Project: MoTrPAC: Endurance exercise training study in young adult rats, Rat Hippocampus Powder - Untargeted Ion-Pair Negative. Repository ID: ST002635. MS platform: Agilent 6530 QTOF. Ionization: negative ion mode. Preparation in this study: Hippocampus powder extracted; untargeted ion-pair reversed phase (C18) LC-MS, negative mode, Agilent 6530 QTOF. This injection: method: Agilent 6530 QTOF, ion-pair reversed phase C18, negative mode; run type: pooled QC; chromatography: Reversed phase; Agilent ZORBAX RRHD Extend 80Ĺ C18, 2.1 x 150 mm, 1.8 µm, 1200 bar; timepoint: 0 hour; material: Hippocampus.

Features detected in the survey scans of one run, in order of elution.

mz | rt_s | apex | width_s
951.277 | 967 | 9.6e2 | 8
904.556 | 968 | 2.0e3 | 16
641.474 | 968 | 1.8e3 | 8
642.476 | 968 | 1.4e3 | 7
508.334 | 968 | 1.1e3 | 10
570.332 | 968 | 9.9e2 | 17
854.628 | 969 | 1.8e3 | 6
830.628 | 969 | 1.4e3 | 5
644.448 | 969 | 1.4e3 | 10
863.710 | 969 | 1.1e3 | 6
940.744 | 969 | 9.7e2 | 5
530.233 | 970 | 3.9e3 | 10
416.243 | 970 | 3.7e3 | 6
413.267 | 970 | 2.8e3 | 7
889.586 | 970 | 2.6e3 | 7
886.611 | 970 | 2.4e3 | 7
749.492 | 970 | 2.1e3 | 7
720.480 | 970 | 1.5e3 | 6
669.456 | 970 | 1.5e3 | 9
755.442 | 970 | 1.4e3 | 7
732.455 | 970 | 1.3e3 | 10
834.477 | 970 | 1.0e3 | 5
889.724 | 971 | 4.7e3 | 6
533.207 | 971 | 2.9e3 | 9
463.160 | 971 | 2.8e3 | 6
611.544 | 971 | 2.7e3 | 9
615.212 | 971 | 1.7e3 | 6
949.882 | 971 | 1.6e3 | 9
837.446 | 971 | 1.2e3 | 6
645.491 | 971 | 1.2e3 | 7
609.261 | 971 | 1.1e3 | 11
612.234 | 971 | 1.1e3 | 9
802.488 | 971 | 1.0e3 | 6
974.568 | 971 | 1.0e3 | 7
752.467 | 972 | 3.0e3 | 6
527.258 | 972 | 2.9e3 | 10
536.183 | 972 | 2.0e3 | 7
971.725 | 972 | 1.6e3 | 5
618.184 | 972 | 1.5e3 | 6
717.505 | 972 | 1.5e3 | 6
1026.200 | 972 | 1.3e3 | 6
939.739 | 972 | 1.1e3 | 5
423.259 | 972 | 1.0e3 | 6
465.158 | 972 | 9.8e2 | 6
971.592 | 972 | 9.7e2 | 7
761.414 | 973 | 1.4e3 | 7
949.536 | 973 | 1.2e3 | 19
869.564 | 973 | 9.6e2 | 33
932.534 | 974 | 9.9e2 | 14
546.316 | 975 | 2.4e3 | 8
583.335 | 975 | 1.2e3 | 6
694.239 | 975 | 1.1e3 | 9
1144.134 | 976 | 1.6e3 | 6
269.248 | 976 | 1.3e3 | 8
634.270 | 977 | 4.1e3 | 8
804.224 | 977 | 3.6e3 | 7
719.247 | 977 | 3.6e3 | 8
889.201 | 977 | 3.0e3 | 8
974.179 | 977 | 2.2e3 | 8
869.574 | 977 | 1.5e3 | 12
1059.159 | 978 | 1.7e3 | 8
435.286 | 978 | 9.7e2 | 7
629.448 | 980 | 1.3e3 | 7
444.316 | 981 | 2.1e3 | 7
569.358 | 981 | 1.4e3 | 13
492.323 | 981 | 1.4e3 | 18
490.332 | 982 | 1.6e3 | 6
316.921 | 983 | 2.0e3 | 7
1049.011 | 983 | 1.5e3 | 8
399.322 | 983 | 1.4e3 | 20
835.514 | 983 | 1.1e3 | 4
486.876 | 984 | 2.1e3 | 32
604.366 | 984 | 1.5e3 | 6
443.247 | 984 | 1.5e3 | 7
467.288 | 984 | 1.4e3 | 11
307.265 | 985 | 4.7e3 | 7
889.526 | 985 | 2.1e3 | 6
599.368 | 985 | 1.9e3 | 9
389.267 | 985 | 1.5e3 | 8
868.063 | 985 | 1.4e3 | 40
846.518 | 985 | 1.3e3 | 32
506.245 | 985 | 1.1e3 | 5
887.566 | 985 | 1.0e3 | 16
392.242 | 986 | 1.6e3 | 6
852.502 | 986 | 1.2e3 | 30
929.112 | 986 | 1.1e3 | 20
494.327 | 987 | 1.5e3 | 20
931.525 | 988 | 1.6e3 | 18
913.582 | 988 | 1.3e3 | 7
580.341 | 988 | 1.0e3 | 6
861.505 | 989 | 2.3e3 | 8
933.541 | 989 | 1.5e3 | 60
1136.494 | 989 | 1.3e3 | 14
396.146 | 989 | 1.1e3 | 6
1083.024 | 990 | 4.2e3 | 9
269.249 | 990 | 2.7e3 | 8
351.252 | 990 | 1.8e3 | 6
354.227 | 990 | 1.3e3 | 7
854.522 | 990 | 1.1e3 | 35
1104.527 | 990 | 9.8e2 | 8
1115.500 | 991 | 3.0e3 | 9
1157.991 | 991 | 1.5e3 | 11
884.611 | 991 | 1.2e3 | 13
859.514 | 991 | 1.1e3 | 13
1094.014 | 992 | 2.6e3 | 8
823.613 | 992 | 2.1e3 | 29
889.517 | 992 | 1.5e3 | 19
891.534 | 992 | 1.4e3 | 32
851.532 | 992 | 1.3e3 | 29
937.577 | 992 | 1.2e3 | 4
1040.214 | 993 | 1.3e3 | 8
882.513 | 994 | 1.1e3 | 44
820.606 | 995 | 1.5e3 | 7
748.486 | 995 | 1.3e3 | 13
459.329 | 995 | 1.1e3 | 9
527.310 | 995 | 1.0e3 | 12
729.643 | 996 | 1.8e3 | 8
812.506 | 996 | 1.0e3 | 57
736.522 | 996 | 9.6e2 | 16
907.535 | 997 | 2.9e3 | 41
295.264 | 997 | 1.2e3 | 7
828.505 | 997 | 1.0e3 | 28
956.630 | 997 | 9.7e2 | 12
879.527 | 997 | 9.6e2 | 6
992.516 | 998 | 1.1e3 | 20
905.562 | 998 | 9.9e2 | 9
589.391 | 998 | 9.9e2 | 40
928.549 | 998 | 9.6e2 | 21
936.557 | 999 | 1.1e3 | 14
820.593 | 1000 | 1.8e3 | 5
835.515 | 1000 | 1.2e3 | 15
832.535 | 1000 | 1.0e3 | 13
934.527 | 1001 | 1.3e3 | 31
887.572 | 1001 | 1.3e3 | 11
848.525 | 1001 | 1.1e3 | 19
651.405 | 1001 | 1.0e3 | 12
544.282 | 1002 | 2.5e3 | 13
880.522 | 1002 | 1.8e3 | 18
963.543 | 1002 | 1.0e3 | 21
417.323 | 1003 | 2.6e3 | 9
891.538 | 1003 | 2.0e3 | 13
852.515 | 1003 | 1.3e3 | 7
491.324 | 1003 | 1.2e3 | 11
415.326 | 1004 | 1.2e3 | 8
614.355 | 1005 | 3.1e3 | 8
877.560 | 1005 | 3.1e3 | 33
1048.471 | 1005 | 1.3e3 | 39
835.527 | 1006 | 1.4e3 | 6
892.542 | 1006 | 1.1e3 | 22
930.566 | 1006 | 9.8e2 | 25
551.359 | 1007 | 3.3e3 | 8
766.555 | 1007 | 1.5e3 | 31
1133.452 | 1007 | 1.2e3 | 14
636.337 | 1007 | 1.2e3 | 7
881.521 | 1007 | 1.1e3 | 23
819.593 | 1008 | 3.3e3 | 37
458.331 | 1009 | 1.5e3 | 7
904.566 | 1009 | 1.3e3 | 17
852.502 | 1009 | 1.1e3 | 5
568.318 | 1009 | 1.1e3 | 25
767.523 | 1010 | 3.5e3 | 61
879.526 | 1010 | 1.3e3 | 20
1094.014 | 1010 | 9.7e2 | 10
935.555 | 1011 | 1.4e3 | 39
577.375 | 1011 | 9.9e2 | 11
1098.479 | 1011 | 9.8e2 | 9
889.569 | 1012 | 1.5e3 | 24
850.530 | 1012 | 1.4e3 | 24
842.578 | 1012 | 1.3e3 | 19
832.553 | 1012 | 1.0e3 | 14
1083.023 | 1013 | 2.5e3 | 9
768.525 | 1013 | 2.1e3 | 59
915.530 | 1013 | 1.3e3 | 54
1054.229 | 1014 | 2.0e3 | 9
928.533 | 1014 | 1.9e3 | 41
880.519 | 1014 | 1.7e3 | 16
887.576 | 1014 | 1.6e3 | 13
833.495 | 1014 | 1.6e3 | 5
820.607 | 1014 | 1.5e3 | 20
963.509 | 1014 | 1.1e3 | 12
1039.015 | 1014 | 1.0e3 | 10
1018.013 | 1015 | 3.6e3 | 7
847.537 | 1015 | 1.8e3 | 17
903.466 | 1015 | 1.5e3 | 7
484.277 | 1015 | 1.5e3 | 10
954.652 | 1015 | 1.5e3 | 18
613.383 | 1015 | 1.4e3 | 12
472.004 | 1015 | 1.3e3 | 19
610.408 | 1015 | 1.2e3 | 9
1040.035 | 1015 | 1.1e3 | 32
130.944 | 1015 | 1.1e3 | 16
965.498 | 1015 | 1.1e3 | 8
873.521 | 1015 | 9.7e2 | 18
830.521 | 1016 | 1.3e3 | 19
1060.504 | 1016 | 1.3e3 | 9
556.981 | 1016 | 1.0e3 | 42
778.576 | 1016 | 9.9e2 | 14
547.396 | 1017 | 2.3e3 | 7
495.301 | 1017 | 1.1e3 | 35
763.587 | 1017 | 1.0e3 | 13
1076.500 | 1018 | 1.1e3 | 38
613.559 | 1019 | 3.7e3 | 11
753.524 | 1019 | 2.2e3 | 7
359.295 | 1019 | 2.1e3 | 7
1014.811 | 1019 | 1.9e3 | 5
639.401 | 1019 | 1.5e3 | 11
850.547 | 1019 | 1.2e3 | 7
513.228 | 1019 | 1.1e3 | 17
410.161 | 1019 | 1.0e3 | 13
649.527 | 1020 | 3.9e3 | 9
614.251 | 1020 | 2.9e3 | 9
617.226 | 1020 | 2.3e3 | 10
431.226 | 1020 | 2.3e3 | 9
734.507 | 1020 | 2.2e3 | 9
611.277 | 1020 | 1.6e3 | 10
636.423 | 1020 | 1.6e3 | 16
731.533 | 1020 | 1.3e3 | 11
635.411 | 1020 | 1.3e3 | 7
339.199 | 1020 | 1.0e3 | 33
756.498 | 1021 | 4.3e3 | 6
529.274 | 1021 | 4.3e3 | 9
1029.875 | 1021 | 4.3e3 | 17
425.276 | 1021 | 3.4e3 | 11
428.251 | 1021 | 3.1e3 | 10
465.176 | 1021 | 2.0e3 | 8
620.199 | 1021 | 1.6e3 | 9
977.776 | 1021 | 1.4e3 | 6
699.228 | 1021 | 1.3e3 | 7
1042.842 | 1021 | 1.2e3 | 9
838.521 | 1021 | 1.2e3 | 13
561.486 | 1021 | 1.2e3 | 12
985.831 | 1021 | 1.1e3 | 8
1025.916 | 1021 | 1.1e3 | 8
1090.843 | 1021 | 9.8e2 | 14
535.222 | 1022 | 3.7e3 | 10
652.503 | 1022 | 2.4e3 | 9
510.254 | 1022 | 2.3e3 | 12
614.562 | 1022 | 2.0e3 | 11
873.776 | 1022 | 1.7e3 | 7
507.279 | 1022 | 1.4e3 | 12
932.513 | 1022 | 1.4e3 | 9
702.203 | 1022 | 1.3e3 | 7
841.479 | 1022 | 1.1e3 | 5
696.253 | 1022 | 1.1e3 | 14
255.235 | 1022 | 9.9e2 | 8
653.503 | 1023 | 2.0e3 | 7
538.198 | 1023 | 2.0e3 | 13
937.980 | 1023 | 1.8e3 | 11
1069.596 | 1023 | 1.2e3 | 6
427.276 | 1023 | 1.0e3 | 7
958.965 | 1024 | 2.0e3 | 9
426.277 | 1024 | 1.6e3 | 13
836.514 | 1024 | 1.3e3 | 41
1064.822 | 1024 | 1.0e3 | 9
429.253 | 1024 | 1.0e3 | 14
957.472 | 1025 | 2.2e3 | 8
1014.848 | 1025 | 1.4e3 | 5
615.536 | 1026 | 3.9e3 | 7
947.970 | 1026 | 2.1e3 | 9
915.592 | 1026 | 1.2e3 | 27
748.614 | 1026 | 1.2e3 | 15
697.534 | 1026 | 1.1e3 | 6
929.114 | 1026 | 1.1e3 | 12
593.552 | 1027 | 2.3e3 | 7
473.286 | 1027 | 1.7e3 | 9
572.312 | 1027 | 1.4e3 | 9
781.567 | 1027 | 1.2e3 | 28
898.616 | 1027 | 1.1e3 | 13
391.284 | 1028 | 4.0e3 | 7
394.259 | 1028 | 3.9e3 | 7
977.912 | 1028 | 2.7e3 | 10
937.480 | 1028 | 2.2e3 | 12
960.599 | 1028 | 1.8e3 | 18
836.529 | 1028 | 1.3e3 | 9
744.616 | 1028 | 1.1e3 | 11
564.345 | 1029 | 3.2e3 | 6
1137.514 | 1029 | 3.0e3 | 11
476.262 | 1029 | 1.9e3 | 8
896.630 | 1029 | 1.8e3 | 28
861.630 | 1029 | 1.7e3 | 26
861.574 | 1029 | 1.7e3 | 7
882.518 | 1029 | 1.1e3 | 8
1105.039 | 1030 | 2.8e3 | 10
706.551 | 1030 | 2.1e3 | 8
1180.001 | 1030 | 1.2e3 | 13
1157.509 | 1030 | 1.0e3 | 7
1158.513 | 1031 | 1.4e3 | 8
847.519 | 1031 | 1.1e3 | 8
913.527 | 1031 | 9.8e2 | 15
446.331 | 1032 | 4.5e3 | 7
1096.527 | 1032 | 2.4e3 | 10
463.288 | 1032 | 1.5e3 | 8
941.603 | 1032 | 1.3e3 | 21
834.650 | 1032 | 1.2e3 | 37
832.670 | 1032 | 1.0e3 | 12
778.587 | 1032 | 1.0e3 | 19
958.625 | 1033 | 2.2e3 | 34
810.494 | 1033 | 1.2e3 | 27
759.568 | 1034 | 3.4e3 | 47
409.312 | 1034 | 3.1e3 | 8
836.633 | 1034 | 1.7e3 | 28
878.557 | 1034 | 1.7e3 | 24
837.619 | 1034 | 9.9e2 | 6
849.582 | 1034 | 9.9e2 | 10
704.574 | 1035 | 4.6e3 | 30
413.328 | 1035 | 4.3e3 | 24
802.614 | 1035 | 2.3e3 | 37
1097.541 | 1035 | 1.1e3 | 16
852.534 | 1035 | 1.1e3 | 10
889.513 | 1035 | 1.0e3 | 5
472.347 | 1036 | 3.7e3 | 7
857.554 | 1036 | 1.3e3 | 29
836.544 | 1036 | 1.1e3 | 12
1017.605 | 1036 | 1.0e3 | 30
849.535 | 1037 | 2.0e3 | 20
491.322 | 1037 | 1.1e3 | 17
920.558 | 1037 | 1.0e3 | 9
1076.531 | 1038 | 2.8e3 | 17
863.490 | 1038 | 1.8e3 | 6
784.543 | 1038 | 1.6e3 | 13
494.329 | 1038 | 1.5e3 | 4
945.579 | 1038 | 1.4e3 | 23
917.558 | 1038 | 1.4e3 | 10
815.528 | 1038 | 1.2e3 | 19
879.594 | 1038 | 1.1e3 | 6
946.569 | 1038 | 9.9e2 | 8
297.153 | 1039 | 2.1e3 | 13
820.603 | 1039 | 2.0e3 | 9
778.573 | 1039 | 1.5e3 | 12
860.552 | 1039 | 1.2e3 | 13
850.583 | 1039 | 1.0e3 | 6
745.608 | 1040 | 1.9e3 | 27
850.532 | 1040 | 1.7e3 | 6
873.560 | 1040 | 1.6e3 | 7
879.518 | 1040 | 1.4e3 | 12
652.596 | 1041 | 4.1e3 | 28
861.569 | 1041 | 1.8e3 | 19
817.576 | 1041 | 1.7e3 | 47
798.534 | 1041 | 1.1e3 | 20
1048.474 | 1041 | 1.1e3 | 27
1087.027 | 1041 | 1.1e3 | 11
954.656 | 1042 | 2.3e3 | 30
1062.018 | 1042 | 2.1e3 | 5
835.532 | 1042 | 1.6e3 | 33
847.578 | 1042 | 1.4e3 | 7
832.564 | 1042 | 1.4e3 | 25
878.657 | 1042 | 1.3e3 | 53
797.549 | 1042 | 1.1e3 | 8
741.649 | 1043 | 3.9e3 | 45
701.595 | 1043 | 2.9e3 | 27
427.321 | 1043 | 2.7e3 | 9
840.492 | 1043 | 2.2e3 | 6
749.618 | 1043 | 1.4e3 | 19
677.996 | 1043 | 1.1e3 | 19
516.966 | 1043 | 9.6e2 | 6
885.612 | 1044 | 3.5e3 | 35
853.557 | 1044 | 1.4e3 | 20
918.559 | 1044 | 1.0e3 | 19
872.571 | 1045 | 4.8e3 | 26
795.553 | 1045 | 4.7e3 | 24
942.587 | 1045 | 4.0e3 | 28
494.299 | 1045 | 2.7e3 | 50
863.589 | 1045 | 1.7e3 | 11
838.605 | 1045 | 1.0e3 | 8
311.169 | 1046 | 4.5e3 | 27
918.549 | 1046 | 1.3e3 | 11
798.547 | 1046 | 1.2e3 | 10
761.582 | 1047 | 3.8e3 | 59
900.593 | 1047 | 2.3e3 | 29
742.533 | 1047 | 9.7e2 | 10
1019.490 | 1047 | 9.6e2 | 21
956.637 | 1048 | 3.4e3 | 46
765.555 | 1048 | 3.4e3 | 62
782.549 | 1048 | 3.0e3 | 23
861.627 | 1048 | 2.1e3 | 11
855.570 | 1048 | 1.0e3 | 13
